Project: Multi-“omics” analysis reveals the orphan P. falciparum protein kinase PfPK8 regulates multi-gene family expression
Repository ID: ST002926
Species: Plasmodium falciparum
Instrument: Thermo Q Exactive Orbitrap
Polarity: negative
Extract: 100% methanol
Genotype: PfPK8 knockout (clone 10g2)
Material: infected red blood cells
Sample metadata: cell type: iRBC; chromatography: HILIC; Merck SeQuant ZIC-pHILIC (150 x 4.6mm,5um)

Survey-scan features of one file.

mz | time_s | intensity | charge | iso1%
145.087 | 257 | 6.2e4 | - | -
241.108 | 257 | 5.9e4 | - | -
983.732 | 257 | 5.4e4 | - | -
281.289 | 257 | 5.2e4 | - | -
112.977 | 258 | 3.1e5 | - | -
690.505 | 258 | 1.4e5 | - | -
281.264 | 258 | 1.3e5 | - | -
245.139 | 258 | 1.1e5 | - | -
601.327 | 258 | 1.1e5 | - | -
684.461 | 258 | 8.7e4 | - | -
239.092 | 258 | 8.2e4 | - | -
94.291 | 258 | 5.3e4 | - | -
156.116 | 259 | 3.2e5 | 2 | 17
225.113 | 259 | 5.9e4 | - | -
313.239 | 260 | 4.3e5 | 1 | 26
219.175 | 260 | 1.3e5 | - | -
183.103 | 260 | 1.3e5 | - | -
89.043 | 260 | 9.1e4 | - | -
273.171 | 260 | 9.1e4 | - | -
600.324 | 261 | 4.1e5 | - | -
301.166 | 261 | 1.8e5 | - | -
453.335 | 261 | 1.0e5 | - | -
222.085 | 261 | 8.1e4 | - | -
119.050 | 261 | 4.8e4 | - | -
241.144 | 262 | 2.9e5 | - | -
233.155 | 262 | 2.7e5 | - | -
489.304 | 262 | 1.2e5 | - | -
300.027 | 262 | 9.9e4 | - | -
986.752 | 262 | 8.7e4 | - | -
405.263 | 262 | 8.7e4 | - | -
595.288 | 262 | 8.6e4 | - | -
744.493 | 262 | 5.5e4 | - | -
229.181 | 263 | 1.3e5 | - | -
143.035 | 263 | 1.3e5 | - | -
341.233 | 263 | 1.0e5 | - | -
231.160 | 263 | 9.2e4 | - | -
296.259 | 263 | 8.9e4 | - | -
90.953 | 263 | 8.9e4 | - | -
571.289 | 264 | 3.2e5 | 1 | 37
91.022 | 264 | 2.1e5 | - | -
